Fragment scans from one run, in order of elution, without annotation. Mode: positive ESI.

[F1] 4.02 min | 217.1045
| m/z | 相対強度 |
| :--- | :--- |
| 90.9747 | 75 |
| 101.9422 | 72 |
| 133.9319 | 99 |
| 152.9677 | 88 |
| 176.9545 | 83 |
| 188.9740 | 77 |
| 192.9604 | 67 |
| 192.9921 | 107 |
| 193.0870 | 67 |
| 217.1052 | 999 |

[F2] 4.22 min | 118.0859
| m/z | 相対強度 |
| :--- | :--- |
| 116.9733 | 129 |
| 117.0688 | 113 |
| 117.9508 | 44 |
| 118.0861 | 999 |

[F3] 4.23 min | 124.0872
| m/z | 相対強度 |
| :--- | :--- |
| 115.9606 | 116 |
| 124.0863 | 999 |

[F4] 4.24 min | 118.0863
| m/z | 相対強度 |
| :--- | :--- |
| 98.9755 | 118 |
| 118.0863 | 999 |

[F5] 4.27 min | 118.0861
| m/z | 相対強度 |
| :--- | :--- |
| 94.0101 | 78 |
| 118.0868 | 999 |

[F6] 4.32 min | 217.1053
| m/z | 相対強度 |
| :--- | :--- |
| 170.0619 | 103 |
| 174.9527 | 105 |
| 176.9506 | 91 |
| 187.0267 | 76 |
| 192.9685 | 135 |
| 193.9069 | 70 |
| 202.0194 | 105 |
| 210.8821 | 64 |
| 211.1493 | 79 |
| 217.1050 | 999 |

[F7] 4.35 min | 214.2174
| m/z | 相対強度 |
| :--- | :--- |
| 84.9595 | 114 |
| 102.0895 | 79 |
| 135.0036 | 86 |
| 142.0022 | 117 |
| 142.9589 | 76 |
| 143.9962 | 90 |
| 149.9410 | 90 |
| 155.9790 | 96 |
| 172.9553 | 152 |
| 214.2161 | 999 |

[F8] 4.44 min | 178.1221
| m/z | 相対強度 |
| :--- | :--- |
| 97.9907 | 106 |
| 119.0493 | 79 |
| 119.8527 | 53 |
| 120.0575 | 72 |
| 137.9708 | 57 |
| 143.9775 | 98 |
| 153.9787 | 125 |
| 159.0099 | 182 |
| 178.1200 | 999 |

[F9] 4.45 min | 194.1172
| m/z | 相対強度 |
| :--- | :--- |
| 135.0420 | 129 |
| 144.0882 | 68 |
| 150.9325 | 95 |
| 151.0828 | 106 |
| 154.9658 | 80 |
| 166.1030 | 99 |
| 167.0879 | 114 |
| 170.9388 | 57 |
| 177.9900 | 118 |
| 194.1194 | 999 |

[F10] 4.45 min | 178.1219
| m/z | 相対強度 |
| :--- | :--- |
| 119.0473 | 322 |
| 130.9990 | 73 |
| 135.9326 | 83 |
| 137.9858 | 53 |
| 153.9303 | 83 |
| 153.9622 | 80 |
| 159.0099 | 73 |
| 170.9900 | 90 |
| 175.0788 | 73 |
| 178.1238 | 999 |

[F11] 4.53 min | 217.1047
| m/z | 相対強度 |
| :--- | :--- |
| 115.9591 | 116 |
| 140.9223 | 87 |
| 146.9998 | 100 |
| 151.9367 | 116 |
| 153.9381 | 95 |
| 174.9544 | 91 |
| 175.0895 | 87 |
| 192.9693 | 187 |
| 193.9972 | 116 |
| 217.1078 | 999 |

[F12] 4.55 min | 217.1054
| m/z | 相対強度 |
| :--- | :--- |
| 86.0606 | 51 |
| 91.0567 | 51 |
| 149.1009 | 49 |
| 171.9473 | 119 |
| 174.9518 | 51 |
| 178.0630 | 81 |
| 198.1331 | 51 |
| 210.9869 | 47 |
| 215.1320 | 55 |
| 217.1060 | 999 |

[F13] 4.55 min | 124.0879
| m/z | 相対強度 |
| :--- | :--- |
| 113.9642 | 579 |
| 124.0841 | 999 |

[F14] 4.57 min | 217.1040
| m/z | 相対強度 |
| :--- | :--- |
| 126.9722 | 121 |
| 150.9704 | 117 |
| 154.0046 | 91 |
| 158.1116 | 79 |
| 160.9543 | 87 |
| 172.0251 | 114 |
| 172.9530 | 79 |
| 174.8988 | 68 |
| 192.9758 | 95 |
| 217.1055 | 999 |

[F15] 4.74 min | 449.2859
| m/z | 相対強度 |
| :--- | :--- |
| 134.0909 | 118 |
| 167.0318 | 118 |
| 186.9889 | 118 |
| 350.8708 | 118 |
| 392.8304 | 118 |
| 405.9902 | 94 |
| 424.6806 | 102 |
| 425.3312 | 110 |
| 428.7391 | 94 |
| 449.2870 | 999 |

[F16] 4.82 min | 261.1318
| m/z | 相対強度 |
| :--- | :--- |
| 112.9930 | 87 |
| 151.0939 | 75 |
| 157.9650 | 94 |
| 169.9908 | 106 |
| 173.0465 | 124 |
| 196.0317 | 87 |
| 219.1017 | 102 |
| 247.0554 | 83 |
| 255.0095 | 106 |
| 261.1301 | 999 |

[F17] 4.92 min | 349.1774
| m/z | 相対強度 |
| :--- | :--- |
| 192.8498 | 111 |
| 214.8701 | 107 |
| 223.8218 | 116 |
| 231.0548 | 95 |
| 265.0440 | 87 |
| 305.8124 | 95 |
| 309.0023 | 99 |
| 327.1440 | 99 |
| 330.9580 | 95 |
| 349.1786 | 999 |

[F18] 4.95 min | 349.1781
| m/z | 相対強度 |
| :--- | :--- |
| 93.0581 | 86 |
| 127.0606 | 83 |
| 127.9811 | 81 |
| 133.9260 | 86 |
| 214.9886 | 75 |
| 215.8512 | 81 |
| 272.0945 | 107 |
| 331.2276 | 125 |
| 344.8606 | 75 |
| 349.1827 | 999 |

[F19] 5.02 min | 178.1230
| m/z | 相対強度 |
| :--- | :--- |
| 119.0535 | 373 |
| 124.9535 | 81 |
| 142.9647 | 63 |
| 149.0134 | 81 |
| 173.0060 | 60 |
| 178.1239 | 999 |

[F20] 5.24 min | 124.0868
| m/z | 相対強度 |
| :--- | :--- |
| 123.0550 | 999 |
| 123.0938 | 250 |
| 124.0436 | 101 |
| 124.0860 | 273 |

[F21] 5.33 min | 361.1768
| m/z | 相対強度 |
| :--- | :--- |
| 160.9861 | 147 |
| 173.0005 | 124 |
| 198.1216 | 128 |
| 199.0684 | 109 |
| 249.0249 | 121 |
| 264.9533 | 106 |
| 285.2408 | 109 |
| 320.9879 | 147 |
| 340.9242 | 106 |
| 361.1767 | 999 |

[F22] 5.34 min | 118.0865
| m/z | 相対強度 |
| :--- | :--- |
| 76.9310 | 121 |
| 94.9454 | 69 |
| 115.0472 | 39 |
| 118.0874 | 999 |

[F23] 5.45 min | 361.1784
| m/z | 相対強度 |
| :--- | :--- |
| 111.0809 | 66 |
| 189.0911 | 62 |
| 295.2211 | 52 |
| 315.8544 | 68 |
| 317.8357 | 64 |
| 318.8643 | 64 |
| 334.3762 | 52 |
| 358.3701 | 78 |
| 359.3855 | 110 |
| 361.1785 | 999 |

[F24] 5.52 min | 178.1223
| m/z | 相対強度 |
| :--- | :--- |
| 119.0505 | 160 |
| 136.9598 | 80 |
| 150.1022 | 87 |
| 171.9565 | 90 |
| 178.1235 | 999 |

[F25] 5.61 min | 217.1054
| m/z | 相対強度 |
| :--- | :--- |
| 134.8881 | 100 |
| 151.9454 | 135 |
| 155.9701 | 81 |
| 162.0970 | 120 |
| 174.9539 | 131 |
| 177.0179 | 73 |
| 192.9755 | 170 |
| 192.9992 | 120 |
| 193.9185 | 81 |
| 217.1041 | 999 |

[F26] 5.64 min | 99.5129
| m/z | 相対強度 |
| :--- | :--- |
| 87.0023 | 529 |
| 88.0228 | 333 |
| 96.0103 | 999 |
| 97.0091 | 333 |

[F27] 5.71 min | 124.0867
| m/z | 相対強度 |
| :--- | :--- |
| 99.9493 | 248 |
| 124.0876 | 999 |

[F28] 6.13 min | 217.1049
| m/z | 相対強度 |
| :--- | :--- |
| 117.0700 | 73 |
| 135.9262 | 89 |
| 146.9683 | 87 |
| 151.9384 | 137 |
| 169.9525 | 55 |
| 174.9620 | 85 |
| 192.9864 | 61 |
| 196.1240 | 59 |
| 210.9246 | 87 |
| 217.1042 | 999 |

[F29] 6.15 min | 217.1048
| m/z | 相対強度 |
| :--- | :--- |
| 133.9218 | 47 |
| 151.9443 | 76 |
| 153.9393 | 70 |
| 193.0024 | 120 |
| 210.9212 | 108 |
| 217.1051 | 999 |

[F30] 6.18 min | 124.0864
| m/z | 相対強度 |
| :--- | :--- |
| 123.0551 | 999 |
| 123.0904 | 143 |
| 123.9619 | 167 |
| 124.0362 | 84 |
| 124.0572 | 118 |
| 124.0871 | 720 |

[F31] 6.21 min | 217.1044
| m/z | 相対強度 |
| :--- | :--- |
| 133.9269 | 190 |
| 135.9290 | 155 |
| 165.0082 | 50 |
| 174.9603 | 164 |
| 175.9584 | 58 |
| 180.9206 | 111 |
| 192.9830 | 47 |
| 193.0037 | 55 |
| 217.1058 | 999 |

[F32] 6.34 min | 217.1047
| m/z | 相対強度 |
| :--- | :--- |
| 84.0779 | 96 |
| 133.9250 | 75 |
| 143.9559 | 81 |
| 151.9414 | 178 |
| 154.0936 | 99 |
| 174.9484 | 102 |
| 190.9723 | 87 |
| 192.9758 | 57 |
| 194.9632 | 84 |
| 217.1054 | 999 |

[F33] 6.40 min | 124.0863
| m/z | 相対強度 |
| :--- | :--- |
| 123.0556 | 999 |
| 123.0924 | 92 |
| 123.9664 | 390 |
| 124.0384 | 482 |
| 124.0573 | 171 |
| 124.0849 | 302 |

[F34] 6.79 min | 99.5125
| m/z | 相対強度 |
| :--- | :--- |
| 74.9364 | 749 |
| 77.9997 | 999 |
| 87.0047 | 562 |
| 97.0064 | 812 |
| 97.0295 | 749 |

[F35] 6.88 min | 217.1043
| m/z | 相対強度 |
| :--- | :--- |
| 133.9277 | 159 |
| 133.9515 | 111 |
| 151.9343 | 136 |
| 161.9707 | 55 |
| 170.9558 | 85 |
| 174.9517 | 118 |
| 176.9580 | 77 |
| 182.9408 | 118 |
| 217.1039 | 999 |

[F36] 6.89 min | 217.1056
| m/z | 相対強度 |
| :--- | :--- |
| 109.9909 | 71 |
| 127.0374 | 152 |
| 133.9306 | 104 |
| 145.0167 | 88 |
| 146.9665 | 107 |
| 151.9429 | 84 |
| 175.9517 | 84 |
| 176.9782 | 133 |
| 210.9230 | 78 |
| 217.1063 | 999 |

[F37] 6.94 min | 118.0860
| m/z | 相対強度 |
| :--- | :--- |
| 116.9723 | 130 |
| 117.0686 | 52 |
| 117.9606 | 138 |
| 118.0859 | 999 |

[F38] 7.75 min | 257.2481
| m/z | 相対強度 |
| :--- | :--- |
| 89.0635 | 141 |
| 115.0745 | 79 |
| 115.9654 | 195 |
| 139.1139 | 71 |
| 143.0888 | 68 |
| 183.1695 | 98 |
| 204.8699 | 71 |
| 219.1997 | 76 |
| 235.8633 | 81 |
| 257.2492 | 999 |

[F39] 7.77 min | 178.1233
| m/z | 相対強度 |
| :--- | :--- |
| 119.0480 | 205 |
| 120.0524 | 111 |
| 133.0761 | 87 |
| 135.9168 | 87 |
| 138.0815 | 97 |
| 141.9348 | 63 |
| 149.0821 | 94 |
| 163.9330 | 63 |
| 178.1240 | 999 |

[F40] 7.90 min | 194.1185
| m/z | 相対強度 |
| :--- | :--- |
| 129.9599 | 153 |
| 133.9533 | 50 |
| 135.0472 | 95 |
| 151.0947 | 99 |
| 170.9772 | 126 |
| 192.1194 | 162 |
| 194.1194 | 999 |

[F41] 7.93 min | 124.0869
| m/z | 相対強度 |
| :--- | :--- |
| 115.9660 | 79 |
| 124.0867 | 999 |

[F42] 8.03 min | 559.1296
| m/z | 相対強度 |
| :--- | :--- |
| 135.0047 | 136 |
| 168.0346 | 121 |
| 185.0982 | 114 |
| 223.0600 | 303 |
| 225.0535 | 110 |
| 281.0491 | 170 |
| 299.0973 | 110 |
| 373.0968 | 189 |
| 516.9359 | 110 |
| 559.1373 | 999 |

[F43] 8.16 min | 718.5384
| m/z | 相対強度 |
| :--- | :--- |
| 121.0987 | 146 |
| 146.0949 | 160 |
| 221.1428 | 164 |
| 265.2515 | 204 |
| 398.7776 | 200 |
| 456.2418 | 209 |
| 577.5237 | 963 |
| 578.5253 | 999 |
| 579.5275 | 355 |
| 718.5466 | 866 |

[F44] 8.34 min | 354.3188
| m/z | 相対強度 |
| :--- | :--- |
| 131.0945 | 253 |
| 266.0577 | 146 |
| 295.1856 | 186 |
| 296.1931 | 164 |
| 313.2820 | 275 |
| 331.3036 | 648 |
| 332.3266 | 240 |
| 349.3047 | 249 |
| 352.2832 | 178 |
| 354.3176 | 999 |

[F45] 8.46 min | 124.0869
| m/z | 相対強度 |
| :--- | :--- |
| 83.0589 | 101 |
| 115.9659 | 174 |
| 116.9705 | 57 |
| 124.0881 | 999 |

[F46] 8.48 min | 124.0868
| m/z | 相対強度 |
| :--- | :--- |
| 123.0542 | 190 |
| 123.0846 | 224 |
| 124.0872 | 999 |
| 124.5351 | 118 |

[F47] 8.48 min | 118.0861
| m/z | 相対強度 |
| :--- | :--- |
| 93.9446 | 71 |
| 94.9438 | 121 |
| 97.9495 | 114 |
| 118.0876 | 999 |

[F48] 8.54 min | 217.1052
| m/z | 相対強度 |
| :--- | :--- |
| 133.9275 | 104 |
| 134.8841 | 46 |
| 153.9343 | 51 |
| 167.1110 | 69 |
| 176.1182 | 69 |
| 176.9514 | 92 |
| 190.9873 | 168 |
| 194.9607 | 58 |
| 212.9878 | 67 |
| 217.1034 | 999 |

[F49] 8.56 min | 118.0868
| m/z | 相対強度 |
| :--- | :--- |
| 94.9433 | 54 |
| 118.0867 | 999 |

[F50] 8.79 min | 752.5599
| m/z | 相対強度 |
| :--- | :--- |
| 184.0736 | 245 |
| 361.2410 | 212 |
| 361.2718 | 743 |
| 362.2717 | 201 |
| 392.2932 | 215 |
| 577.5228 | 127 |
| 611.5443 | 311 |
| 612.5468 | 143 |
| 613.5401 | 138 |
| 752.5656 | 999 |

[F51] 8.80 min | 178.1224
| m/z | 相対強度 |
| :--- | :--- |
| 118.0032 | 114 |
| 119.9218 | 47 |
| 128.9513 | 104 |
| 132.0145 | 44 |
| 135.9338 | 154 |
| 143.9864 | 70 |
| 153.9781 | 111 |
| 173.9465 | 84 |
| 178.1246 | 999 |

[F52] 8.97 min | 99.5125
| m/z | 相対強度 |
| :--- | :--- |
| 88.0050 | 279 |
| 89.4388 | 118 |
| 90.5048 | 81 |
| 99.5126 | 999 |

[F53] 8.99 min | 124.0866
| m/z | 相対強度 |
| :--- | :--- |
| 102.9517 | 69 |
| 124.0881 | 999 |

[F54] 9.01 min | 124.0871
| m/z | 相対強度 |
| :--- | :--- |
| 116.9694 | 51 |
| 124.0868 | 999 |

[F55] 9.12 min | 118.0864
| m/z | 相対強度 |
| :--- | :--- |
| 116.9719 | 114 |
| 116.9985 | 37 |
| 117.9613 | 92 |
| 118.0860 | 999 |

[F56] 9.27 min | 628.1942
| m/z | 相対強度 |
| :--- | :--- |
| 223.0647 | 899 |
| 285.0091 | 353 |
| 297.0871 | 228 |
| 299.0636 | 606 |
| 341.0263 | 300 |
| 355.0676 | 868 |
| 356.0711 | 219 |
| 371.0969 | 999 |
| 372.1018 | 300 |
| 373.0999 | 306 |

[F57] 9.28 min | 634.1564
| m/z | 相対強度 |
| :--- | :--- |
| 149.0480 | 67 |
| 225.0580 | 75 |
| 232.1738 | 54 |
| 240.8477 | 49 |
| 358.0800 | 73 |
| 371.0978 | 58 |
| 374.0953 | 67 |
| 531.5506 | 55 |
| 604.0140 | 50 |
| 634.1504 | 999 |

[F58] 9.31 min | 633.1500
| m/z | 相対強度 |
| :--- | :--- |
| 80.9533 | 83 |
| 159.1406 | 86 |
| 168.0426 | 118 |
| 190.9011 | 102 |
| 287.0116 | 125 |
| 356.0719 | 170 |
| 373.0968 | 163 |
| 381.3112 | 93 |
| 441.3216 | 112 |
| 633.1522 | 999 |

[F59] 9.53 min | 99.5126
| m/z | 相対強度 |
| :--- | :--- |
| 88.0052 | 589 |
| 97.0094 | 999 |
| 99.5115 | 623 |

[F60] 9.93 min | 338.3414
| m/z | 相対強度 |
| :--- | :--- |
| 89.0599 | 108 |
| 127.1221 | 144 |
| 135.1146 | 136 |
| 150.0000 | 169 |
| 200.1175 | 140 |
| 200.8624 | 152 |
| 270.9788 | 112 |
| 296.3406 | 136 |
| 304.8476 | 108 |
| 338.3446 | 999 |

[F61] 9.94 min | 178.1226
| m/z | 相対強度 |
| :--- | :--- |
| 91.0528 | 158 |
| 119.0474 | 495 |
| 120.0597 | 171 |
| 127.8609 | 60 |
| 148.0923 | 94 |
| 149.1028 | 141 |
| 153.9590 | 85 |
| 178.1188 | 999 |

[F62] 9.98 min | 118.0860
| m/z | 相対強度 |
| :--- | :--- |
| 109.2252 | 64 |
| 118.0862 | 999 |

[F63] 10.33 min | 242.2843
| m/z | 相対強度 |
| :--- | :--- |
| 85.1041 | 135 |
| 144.0968 | 147 |
| 242.2858 | 999 |

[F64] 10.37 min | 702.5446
| m/z | 相対強度 |
| :--- | :--- |
| 285.0075 | 490 |
| 299.0610 | 403 |
| 313.2750 | 453 |
| 339.2872 | 544 |
| 355.0712 | 999 |
| 371.1021 | 432 |
| 429.0841 | 259 |
| 445.1193 | 460 |
| 561.5220 | 447 |
| 702.5395 | 391 |

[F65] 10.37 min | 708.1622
| m/z | 相対強度 |
| :--- | :--- |
| 184.0719 | 352 |
| 194.9911 | 123 |
| 285.0074 | 161 |
| 357.0693 | 217 |
| 373.1218 | 158 |
| 564.5356 | 202 |
| 704.5530 | 246 |
| 705.4701 | 185 |
| 706.5480 | 234 |
| 708.1696 | 999 |

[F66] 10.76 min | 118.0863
| m/z | 相対強度 |
| :--- | :--- |
| 76.9364 | 112 |
| 118.0852 | 999 |

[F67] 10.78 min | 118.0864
| m/z | 相対強度 |
| :--- | :--- |
| 103.1066 | 44 |
| 108.9994 | 44 |
| 118.0877 | 999 |

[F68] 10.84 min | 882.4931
| m/z | 相対強度 |
| :--- | :--- |
| 104.0710 | 56 |
| 283.0212 | 58 |
| 305.9793 | 999 |
| 306.9840 | 221 |
| 307.9809 | 78 |
| 627.5318 | 207 |
| 782.5651 | 107 |
| 800.4877 | 58 |
| 818.5143 | 60 |
| 882.4872 | 511 |

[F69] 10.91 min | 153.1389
| m/z | 相対強度 |
| :--- | :--- |
| 124.0803 | 52 |
| 153.1388 | 999 |

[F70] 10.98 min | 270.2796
| m/z | 相対強度 |
| :--- | :--- |
| 88.0784 | 288 |
| 136.0088 | 196 |
| 187.1192 | 268 |
| 226.2602 | 360 |
| 251.1264 | 309 |
| 254.2496 | 999 |
| 268.2615 | 546 |

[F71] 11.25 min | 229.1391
| m/z | 相対強度 |
| :--- | :--- |
| 144.9635 | 342 |
| 151.1491 | 442 |
| 153.0472 | 342 |
| 163.9416 | 285 |
| 163.9618 | 999 |
| 185.1093 | 399 |
| 186.9824 | 300 |
| 194.0961 | 271 |
| 210.1908 | 314 |
| 212.1670 | 542 |

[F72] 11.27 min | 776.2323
| m/z | 相対強度 |
| :--- | :--- |
| 149.0454 | 345 |
| 223.0641 | 253 |
| 225.0419 | 306 |
| 297.0852 | 283 |
| 299.0600 | 693 |
| 355.0705 | 767 |
| 356.0685 | 315 |
| 359.0292 | 422 |
| 371.0997 | 999 |
| 372.1019 | 473 |

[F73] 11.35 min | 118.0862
| m/z | 相対強度 |
| :--- | :--- |
| 76.9350 | 205 |
| 118.0879 | 999 |

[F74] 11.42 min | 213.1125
| m/z | 相対強度 |
| :--- | :--- |
| 82.9462 | 87 |
| 86.0986 | 98 |
| 130.0858 | 999 |
| 145.0441 | 63 |
| 151.1197 | 84 |
| 153.0331 | 63 |
| 155.1355 | 143 |
| 189.0159 | 73 |
| 195.1345 | 136 |
| 213.1138 | 842 |

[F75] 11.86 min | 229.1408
| m/z | 相対強度 |
| :--- | :--- |
| 142.9941 | 136 |
| 145.9494 | 72 |
| 148.0893 | 61 |
| 149.0966 | 69 |
| 150.0527 | 61 |
| 163.9651 | 211 |
| 175.1445 | 72 |
| 186.9784 | 69 |
| 211.1284 | 125 |
| 229.1405 | 999 |

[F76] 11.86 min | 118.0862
| m/z | 相対強度 |
| :--- | :--- |
| 116.9767 | 90 |
| 117.9580 | 80 |
| 117.9818 | 180 |
| 118.0875 | 999 |
| 118.1198 | 76 |

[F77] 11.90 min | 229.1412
| m/z | 相対強度 |
| :--- | :--- |
| 119.9755 | 69 |
| 129.9673 | 66 |
| 130.0826 | 96 |
| 132.1253 | 51 |
| 144.9875 | 60 |
| 182.9801 | 63 |
| 186.9821 | 57 |
| 211.1034 | 132 |
| 212.1224 | 99 |
| 229.1418 | 999 |

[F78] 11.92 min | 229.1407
| m/z | 相対強度 |
| :--- | :--- |
| 90.9768 | 94 |
| 119.9768 | 117 |
| 134.0179 | 57 |
| 159.9661 | 63 |
| 160.9708 | 90 |
| 198.0975 | 80 |
| 211.1234 | 174 |
| 213.0243 | 84 |
| 229.1389 | 999 |

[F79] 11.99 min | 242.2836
| m/z | 相対強度 |
| :--- | :--- |
| 80.9480 | 76 |
| 102.0930 | 66 |
| 133.9692 | 54 |
| 184.8870 | 48 |
| 214.9991 | 107 |
| 233.8980 | 43 |
| 239.1476 | 28 |
| 242.2856 | 999 |

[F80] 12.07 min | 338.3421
| m/z | 相対強度 |
| :--- | :--- |
| 110.1041 | 117 |
| 128.1073 | 93 |
| 142.1254 | 97 |
| 142.9343 | 100 |
| 145.0092 | 100 |
| 179.0668 | 83 |
| 179.1048 | 97 |
| 212.1967 | 100 |
| 275.0725 | 83 |
| 338.3444 | 999 |

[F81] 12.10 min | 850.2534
| m/z | 相対強度 |
| :--- | :--- |
| 225.0431 | 366 |
| 285.0052 | 405 |
| 299.0613 | 603 |
| 355.0730 | 999 |
| 356.0699 | 407 |
| 371.1046 | 852 |
| 429.0913 | 445 |
| 445.1218 | 506 |
| 807.9981 | 800 |
| 850.2592 | 375 |

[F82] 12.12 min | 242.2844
| m/z | 相対強度 |
| :--- | :--- |
| 143.1251 | 83 |
| 146.0780 | 69 |
| 159.0483 | 112 |
| 197.9966 | 79 |
| 198.7791 | 79 |
| 242.2859 | 999 |

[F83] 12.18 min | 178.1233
| m/z | 相対強度 |
| :--- | :--- |
| 119.0517 | 138 |
| 119.9680 | 75 |
| 120.0550 | 95 |
| 123.0609 | 71 |
| 133.0773 | 75 |
| 135.9241 | 186 |
| 137.1042 | 91 |
| 151.0954 | 83 |
| 153.9389 | 170 |
| 178.1236 | 999 |

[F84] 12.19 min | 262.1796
| m/z | 相対強度 |
| :--- | :--- |
| 80.9489 | 85 |
| 117.0680 | 49 |
| 161.0942 | 99 |
| 162.0413 | 49 |
| 174.1044 | 40 |
| 207.0063 | 43 |
| 230.8914 | 45 |
| 238.0093 | 47 |
| 239.8794 | 40 |
| 262.1836 | 999 |

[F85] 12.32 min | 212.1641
| m/z | 相対強度 |
| :--- | :--- |
| 83.0640 | 166 |
| 127.0790 | 106 |
| 130.0859 | 999 |
| 152.0058 | 131 |
| 153.1574 | 61 |
| 157.1424 | 151 |
| 169.0811 | 121 |
| 170.0116 | 91 |
| 170.1925 | 106 |
| 212.1609 | 701 |

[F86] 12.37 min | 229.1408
| m/z | 相対強度 |
| :--- | :--- |
| 128.9624 | 84 |
| 145.9030 | 102 |
| 145.9421 | 74 |
| 159.0921 | 77 |
| 163.9657 | 108 |
| 181.9791 | 96 |
| 186.9749 | 77 |
| 189.1186 | 111 |
| 190.0986 | 121 |
| 229.1421 | 999 |

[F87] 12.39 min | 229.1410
| m/z | 相対強度 |
| :--- | :--- |
| 79.0603 | 79 |
| 90.9062 | 76 |
| 130.0882 | 70 |
| 141.9812 | 61 |
| 145.9536 | 58 |
| 181.9775 | 73 |
| 186.9858 | 61 |
| 189.0857 | 85 |
| 211.1092 | 76 |
| 229.1400 | 999 |

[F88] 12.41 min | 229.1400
| m/z | 相対強度 |
| :--- | :--- |
| 119.9722 | 128 |
| 147.0928 | 101 |
| 148.0866 | 167 |
| 151.0720 | 72 |
| 169.0896 | 72 |
| 182.9836 | 83 |
| 186.9862 | 101 |
| 188.9108 | 72 |
| 211.0736 | 72 |
| 229.1409 | 999 |

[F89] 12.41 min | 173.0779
| m/z | 相対強度 |
| :--- | :--- |
| 87.0438 | 109 |
| 149.9442 | 55 |
| 173.0780 | 999 |

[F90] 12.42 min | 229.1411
| m/z | 相対強度 |
| :--- | :--- |
| 118.9625 | 59 |
| 142.9888 | 72 |
| 148.0819 | 75 |
| 163.9623 | 171 |
| 165.9604 | 80 |
| 171.0699 | 64 |
| 184.8869 | 80 |
| 186.0857 | 69 |
| 186.9773 | 134 |
| 229.1399 | 999 |

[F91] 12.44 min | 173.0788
| m/z | 相対強度 |
| :--- | :--- |
| 87.0469 | 100 |
| 88.0400 | 81 |
| 115.0941 | 92 |
| 131.0838 | 118 |
| 141.0890 | 89 |
| 154.9370 | 67 |
| 173.0788 | 999 |

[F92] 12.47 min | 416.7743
| m/z | 相対強度 |
| :--- | :--- |
| 80.9488 | 999 |
| 82.9468 | 180 |
| 116.0505 | 161 |
| 190.9021 | 273 |
| 197.1121 | 185 |
| 248.8621 | 141 |
| 374.1187 | 146 |
| 414.1763 | 205 |
| 414.3553 | 161 |
| 415.1910 | 312 |

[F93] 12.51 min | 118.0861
| m/z | 相対強度 |
| :--- | :--- |
| 100.1112 | 101 |
| 118.0857 | 999 |

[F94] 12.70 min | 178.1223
| m/z | 相対強度 |
| :--- | :--- |
| 119.0460 | 148 |
| 131.9664 | 130 |
| 132.0806 | 63 |
| 137.9225 | 59 |
| 155.9326 | 107 |
| 178.1240 | 999 |

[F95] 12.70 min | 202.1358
| m/z | 相対強度 |
| :--- | :--- |
| 120.0571 | 999 |
| 122.0561 | 89 |
| 161.0943 | 103 |
| 161.9736 | 89 |
| 174.0947 | 85 |
| 177.9835 | 125 |
| 185.1488 | 156 |
| 195.9777 | 143 |
| 196.9656 | 107 |
| 202.1347 | 490 |

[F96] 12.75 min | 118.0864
| m/z | 相対強度 |
| :--- | :--- |
| 116.9715 | 108 |
| 117.1057 | 77 |
| 118.0399 | 56 |
| 118.0558 | 84 |
| 118.0869 | 999 |

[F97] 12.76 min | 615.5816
| m/z | 相対強度 |
| :--- | :--- |
| 165.9178 | 31 |
| 169.0512 | 26 |
| 266.1588 | 24 |
| 324.0517 | 24 |
| 449.2432 | 25 |
| 516.8127 | 26 |
| 537.4449 | 25 |
| 611.4250 | 26 |
| 612.4119 | 32 |
| 615.5795 | 999 |

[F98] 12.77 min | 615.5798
| m/z | 相対強度 |
| :--- | :--- |
| 180.0799 | 27 |
| 256.8250 | 30 |
| 261.1537 | 26 |
| 402.7402 | 25 |
| 416.1298 | 24 |
| 427.2889 | 32 |
| 573.3527 | 38 |
| 594.3574 | 24 |
| 611.8879 | 71 |
| 615.5807 | 999 |

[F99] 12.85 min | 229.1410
| m/z | 相対強度 |
| :--- | :--- |
| 118.9660 | 72 |
| 129.9796 | 66 |
| 145.9530 | 57 |
| 149.0849 | 109 |
| 151.1509 | 85 |
| 159.9737 | 78 |
| 181.9770 | 72 |
| 227.2195 | 54 |
| 229.1398 | 999 |

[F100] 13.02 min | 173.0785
| m/z | 相対強度 |
| :--- | :--- |
| 131.9287 | 43 |
| 149.9387 | 111 |
| 173.0780 | 999 |

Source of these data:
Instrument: maXis
Run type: blank
Study: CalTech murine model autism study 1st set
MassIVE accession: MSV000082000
